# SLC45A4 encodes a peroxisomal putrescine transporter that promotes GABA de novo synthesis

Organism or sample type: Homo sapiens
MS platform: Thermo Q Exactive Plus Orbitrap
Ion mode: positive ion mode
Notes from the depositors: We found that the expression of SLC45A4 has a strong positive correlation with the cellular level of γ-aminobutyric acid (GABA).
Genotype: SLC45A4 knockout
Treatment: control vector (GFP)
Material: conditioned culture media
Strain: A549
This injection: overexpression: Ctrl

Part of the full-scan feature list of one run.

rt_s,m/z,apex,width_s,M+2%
661,157.080,4.2e4,12,-
662,252.189,5.0e4,373,-
662,268.176,3.9e4,45,-
662,503.331,4.2e4,3,-
663,222.149,4.0e4,18,-
664,460.276,3.9e4,2,-
664,318.264,4.2e4,97,-
665,380.255,3.7e4,5,-
665,230.139,4.2e4,112,-
666,564.359,3.7e4,20,-
667,160.097,3.9e4,5,-
667,266.160,3.8e4,4,-
667,185.165,3.8e4,7,-
667,114.066,3.8e4,6,-
668,328.212,3.9e4,13,-
668,302.196,4.0e4,7,-
668,200.237,3.8e4,6,-
668,183.113,3.8e4,5,-
670,120.104,5.6e4,26,-
670,120.066,4.1e4,12,-
670,84.056,3.8e4,40,-
670,227.128,3.8e4,17,-
671,197.128,3.8e4,5,-
671,143.082,3.8e4,2,-
671,540.330,4.3e4,12,-
671,163.983,3.8e4,8,-
672,133.983,3.7e4,4,-
674,235.154,3.8e4,5,-
674,200.237,3.7e4,4,-
674,173.129,3.8e4,33,-
675,138.129,1.7e5,40,-
675,244.264,4.5e4,12,-
675,140.141,6.5e4,33,-
676,121.102,7.4e4,39,-
676,198.185,4.3e4,7,-
676,123.112,4.1e4,10,-
677,240.180,4.0e4,34,-
678,354.264,4.0e4,6,-
678,302.196,3.8e4,16,-
678,402.117,3.8e4,2,-
678,328.212,3.7e4,21,-
679,481.317,4.6e4,11,-
680,245.099,4.1e4,35,-
680,564.359,4.0e4,16,-
681,650.396,4.3e4,12,-
681,188.092,3.8e4,24,-
681,121.125,1.8e5,41,-
681,112.076,4.0e4,22,-
682,76.103,5.8e4,49,-
682,140.138,8.1e4,38,-
683,157.170,4.2e4,51,-
683,117.066,3.9e4,30,-
683,198.185,4.5e4,48,-
683,309.217,4.0e4,12,-
683,133.983,3.8e4,5,-
684,82.053,4.0e4,6,-
686,174.149,3.9e4,14,-
686,131.057,3.8e4,19,-
687,84.056,4.0e4,65,-
689,264.253,4.5e4,84,-
690,153.103,4.7e4,43,-
690,203.934,5.5e4,276,-
690,120.104,4.2e4,18,-
690,134.118,4.2e4,6,-
690,354.264,3.9e4,8,-
691,157.083,3.7e4,6,-
691,650.396,4.2e4,12,-
691,138.066,3.7e4,23,-
692,169.094,6.4e4,26,-
692,91.114,4.2e4,25,-
694,191.077,6.3e4,31,-
694,158.097,3.7e4,15,-
695,98.061,3.9e4,17,-
695,97.065,3.7e4,10,-
696,160.097,3.7e4,2,-
696,225.196,3.7e4,8,-
697,99.092,7.6e4,46,-
698,208.935,3.9e4,14,-
699,85.040,3.8e4,20,-
702,97.065,3.8e4,4,-
703,481.317,4.5e4,23,-
703,404.249,3.9e4,13,-
704,206.129,4.0e4,79,-
706,98.061,3.7e4,30,-
707,220.044,3.8e4,30,-
707,240.131,4.0e4,57,-
710,197.128,3.7e4,3,-
714,259.115,3.8e4,14,-
719,650.396,4.1e4,8,-
719,94.066,3.7e4,14,-
720,107.967,7.9e4,207,-
720,278.212,4.0e4,28,-
723,338.108,4.5e4,100,-
724,296.100,6.2e4,205,-
724,328.212,4.0e4,35,-
726,184.073,1.0e5,46,-
727,245.099,4.2e4,34,-
727,200.237,3.7e4,12,-
727,197.968,6.3e4,189,-
727,151.087,3.8e4,24,-
727,225.196,3.8e4,10,-
727,244.264,3.8e4,11,-
728,310.222,4.1e4,58,-
728,354.264,4.2e4,21,-
730,227.128,3.7e4,27,-
733,163.983,4.6e4,65,-
734,198.113,4.1e4,41,-
735,182.978,1.7e5,349,-
736,207.159,5.3e4,546,-
737,301.056,4.3e4,42,-
738,182.139,3.9e4,23,-
740,174.149,4.3e4,64,-
744,198.185,3.7e4,14,-
746,214.984,4.2e4,69,-
747,584.357,5.3e4,34,-
747,220.044,4.5e4,60,-
748,172.058,6.2e4,347,-
748,183.113,3.9e4,17,-
748,628.383,4.6e4,11,-
748,540.330,4.2e4,16,-
748,200.237,3.8e4,17,-
749,564.360,4.2e4,80,-
749,185.165,3.9e4,66,-
750,215.125,6.3e4,191,-
750,337.899,5.5e4,44,-
750,650.396,4.6e4,30,-
750,318.264,4.6e4,140,-
750,309.217,4.5e4,61,-
750,354.264,3.7e4,12,-
753,76.076,3.8e4,15,-
753,606.370,6.1e4,369,-
754,205.033,5.3e4,208,-
755,158.097,3.8e4,6,-
755,429.275,4.0e4,6,-
755,208.935,3.9e4,75,-
755,227.128,3.9e4,20,-
756,153.103,4.4e4,35,-
756,198.113,4.2e4,18,-
756,183.113,3.7e4,6,-
757,94.066,3.8e4,5,-
757,150.113,4.2e4,57,-
758,518.317,6.9e4,48,-
758,503.330,4.4e4,33,-
758,150.076,3.9e4,4,-
758,451.288,3.9e4,8,-
759,240.131,3.8e4,11,-
759,540.330,4.5e4,11,-
759,268.176,4.2e4,62,-
760,267.120,3.7e4,11,-
761,317.209,3.9e4,18,-
761,98.061,3.8e4,23,-
762,446.260,4.1e4,37,-
762,197.128,3.9e4,57,-
762,200.005,4.4e4,143,-
763,173.129,4.7e4,102,-
764,175.001,6.5e4,48,-
764,222.055,4.5e4,48,-
765,157.050,4.0e4,6,-
765,233.100,6.7e4,187,-
765,153.103,3.8e4,6,-
766,182.139,4.5e4,48,-
767,134.118,4.6e4,64,-
768,433.284,3.8e4,3,-
768,414.270,3.8e4,5,-
768,180.978,3.7e4,21,-
770,115.123,5.3e4,203,-
771,219.110,1.0e5,47,-
771,152.203,7.4e4,36,-
771,186.996,6.5e4,54,-
771,96.056,5.6e4,494,-
771,120.102,5.4e4,134,-
771,245.100,4.0e4,42,-
771,113.054,3.8e4,41,-
771,200.023,1.1e5,42,-
771,222.005,9.1e4,46,-
771,241.050,7.1e4,40,-
771,203.223,6.2e4,32,-
771,133.983,4.6e4,54,-
771,158.097,3.8e4,23,-
771,226.165,4.0e4,11,-
771,151.087,3.7e4,13,-
771,200.237,3.7e4,10,-
772,176.140,1.9e5,176,-
773,222.170,3.7e4,15,-
775,262.982,6.1e4,50,-
775,168.946,4.2e4,36,-
775,76.076,3.7e4,33,-
775,112.112,4.7e4,350,-
775,157.084,4.1e4,40,-
778,177.038,5.7e4,203,-
778,248.170,4.6e4,46,-
778,317.208,4.2e4,6,-
778,94.066,3.7e4,16,-
778,167.049,6.2e4,48,-
779,184.046,5.3e4,29,-
779,327.201,3.8e4,4,-
779,244.227,4.0e4,4,-
779,252.189,3.9e4,26,-
779,231.084,7.3e4,208,-
779,247.004,5.4e4,39,-
779,139.012,3.8e4,5,-
780,128.107,3.8e4,5,-
781,117.066,4.9e4,167,-
781,111.017,4.4e4,58,-
781,584.356,4.0e4,5,-
781,371.252,3.9e4,2,-
782,244.166,4.5e4,40,-
782,166.052,4.4e4,26,-
783,564.359,4.0e4,8,-
783,206.078,3.7e4,13,-
783,157.170,5.5e4,69,-
783,252.171,5.4e4,61,-
783,153.103,3.9e4,10,-
784,206.028,4.1e4,23,-
784,207.123,4.0e4,29,-
784,183.113,3.8e4,24,-
784,87.067,8.1e4,56,-
784,184.889,6.9e4,53,-
785,174.149,3.9e4,6,-
785,240.108,4.0e4,15,-
786,178.072,3.8e4,14,-
786,103.039,4.7e4,113,-
786,169.086,3.8e4,2,-
787,302.196,3.9e4,8,-
787,153.091,4.3e4,28,-
788,157.083,4.1e4,5,-
788,185.117,4.1e4,5,-
788,215.053,3.9e4,13,-
788,155.076,3.8e4,43,-
788,158.067,5.1e4,89,-
789,200.989,5.8e4,28,-
789,225.196,3.7e4,3,-
789,95.086,3.7e4,17,-
790,143.082,4.0e4,14,-
790,155.107,4.5e4,32,-
790,222.149,3.7e4,13,-
790,160.097,4.8e4,120,-
791,157.050,4.5e4,81,-
791,153.103,4.2e4,10,-
792,89.048,4.8e4,61,-
792,131.057,4.3e4,130,-
793,162.076,1.1e5,51,-
793,117.030,4.4e4,44,-
793,84.045,4.3e4,27,-
793,111.081,3.8e4,9,-
794,228.123,4.0e4,10,-
795,244.227,4.2e4,69,-
795,167.107,5.2e4,136,-
795,201.037,4.6e4,10,-
796,257.933,1.0e5,16,-
796,150.076,4.5e4,53,-
796,132.066,4.3e4,57,-
796,183.077,4.2e4,20,-
796,134.967,1.3e5,118,-
796,256.154,5.1e4,145,-
796,262.888,5.1e4,10,-
796,146.092,4.8e4,75,-
796,84.056,3.9e4,30,-
796,228.150,3.8e4,2,-
797,204.123,3.9e4,16,-
797,226.165,3.7e4,10,-
797,148.061,5.3e4,24,-
797,169.086,4.5e4,12,-
798,156.949,8.4e4,115,-
799,228.123,4.2e4,43,-
799,372.259,4.2e4,11,-
799,220.118,5.8e4,410,-
799,205.107,4.3e4,50,-
799,173.129,3.8e4,9,-
799,309.217,3.8e4,9,-
799,370.244,3.8e4,10,-
800,222.149,3.9e4,23,-
800,207.123,3.7e4,13,-
800,182.139,4.2e4,9,-
800,199.046,3.9e4,4,-
800,272.258,3.9e4,9,-
800,126.092,3.7e4,5,-
800,185.117,4.0e4,10,-
800,302.196,3.9e4,7,-
801,245.099,3.7e4,4,-
801,259.115,4.7e4,182,-
801,158.056,4.6e4,55,-
801,344.207,4.4e4,37,-
801,205.033,3.8e4,9,-
801,392.288,3.8e4,8,-
802,354.264,4.7e4,39,-
802,266.160,4.1e4,45,-
802,184.118,3.9e4,13,-
802,164.921,4.3e4,20,-
803,274.274,4.3e4,152,-
804,169.086,4.1e4,6,-
804,203.092,3.9e4,7,-
804,123.117,3.7e4,11,-
804,142.939,1.2e5,30,-
804,131.082,4.7e4,113,-
804,158.081,4.0e4,5,-
804,226.034,7.9e4,144,-
804,98.061,4.7e4,72,-
804,181.134,4.1e4,84,-
804,268.176,3.9e4,13,-
804,227.212,3.8e4,18,-
805,204.123,4.0e4,13,-
806,151.087,3.9e4,4,-
806,175.108,4.6e4,91,-
806,111.081,4.1e4,6,-
807,225.196,3.8e4,7,-
807,141.102,4.8e4,362,-
807,182.082,4.1e4,7,-
807,95.086,3.9e4,4,-
807,184.097,3.8e4,15,-
808,503.330,4.4e4,36,-
808,327.201,4.2e4,4,-
808,278.212,5.2e4,134,-
808,142.086,4.6e4,55,-
808,268.176,4.1e4,8,-
808,117.030,3.7e4,27,-
808,252.171,3.9e4,5,-
809,113.054,4.1e4,27,-
809,186.996,3.7e4,3,-
809,200.989,3.7e4,15,-
811,89.048,3.7e4,2,-
812,262.907,4.2e4,15,-
813,256.264,4.5e4,57,-
814,222.005,3.8e4,13,-
814,206.129,4.3e4,161,-
814,185.117,3.9e4,13,-
815,89.048,4.0e4,7,-
815,183.077,3.9e4,31,-
815,114.067,4.9e4,161,-
815,115.095,4.3e4,28,-
815,328.145,3.8e4,11,-
816,189.073,2.0e5,365,-
816,128.107,4.1e4,11,-
816,414.270,4.1e4,2,-
816,437.793,3.9e4,3,-
816,250.058,3.8e4,5,-
816,207.086,3.7e4,5,-
816,309.217,3.9e4,10,-
817,169.086,3.8e4,12,-
817,163.983,3.8e4,8,-
819,95.086,3.9e4,9,-
819,268.176,3.7e4,7,-
819,372.259,4.6e4,11,-
820,174.149,5.0e4,108,-
820,154.123,4.4e4,65,-
820,262.165,4.4e4,9,-
820,153.091,4.0e4,11,-
821,179.128,3.8e4,5,-
822,166.098,3.9e4,22,-
823,111.081,4.0e4,11,-
823,203.092,3.8e4,18,-
823,186.149,3.8e4,5,-
823,204.123,3.9e4,22,-
823,266.173,3.8e4,3,-
823,209.078,4.2e4,49,-
823,225.110,3.7e4,4,-
824,205.107,3.9e4,3,-
825,503.330,4.7e4,2,-
825,206.067,4.7e4,145,-
825,302.269,4.5e4,32,-
825,264.253,5.0e4,170,-
825,173.129,4.7e4,55,-
825,167.049,4.3e4,14,-
827,151.087,4.1e4,5,-
827,205.033,4.1e4,15,-
827,208.935,4.8e4,142,-
827,227.175,4.4e4,72,-
827,135.102,4.0e4,3,-
828,564.360,4.1e4,51,-
828,146.092,3.7e4,3,-
828,179.128,4.3e4,8,-
829,230.248,5.8e4,447,-
829,210.113,4.9e4,95,-
830,197.128,4.1e4,45,-
831,302.196,4.2e4,33,-
831,262.165,3.9e4,13,-
831,179.118,4.0e4,64,-
831,155.107,4.0e4,14,-
832,143.082,4.1e4,52,-
832,243.064,4.3e4,68,-
832,227.212,3.8e4,17,-
832,169.086,3.8e4,17,-
832,503.330,4.5e4,13,-
833,247.227,5.0e4,148,-
833,198.113,4.7e4,110,-
833,158.067,3.7e4,20,-
834,238.180,6.6e4,530,-
834,185.081,3.9e4,10,-
834,344.207,4.0e4,8,-
835,268.176,4.4e4,18,-
835,153.091,3.9e4,13,-
835,184.118,3.7e4,20,-
836,354.264,4.0e4,57,-
836,109.102,3.9e4,27,-
836,203.092,3.8e4,4,-
836,142.086,4.1e4,56,-
838,393.298,5.1e4,122,-
838,153.103,4.7e4,125,-
838,158.097,3.8e4,5,-
838,302.196,3.8e4,36,-
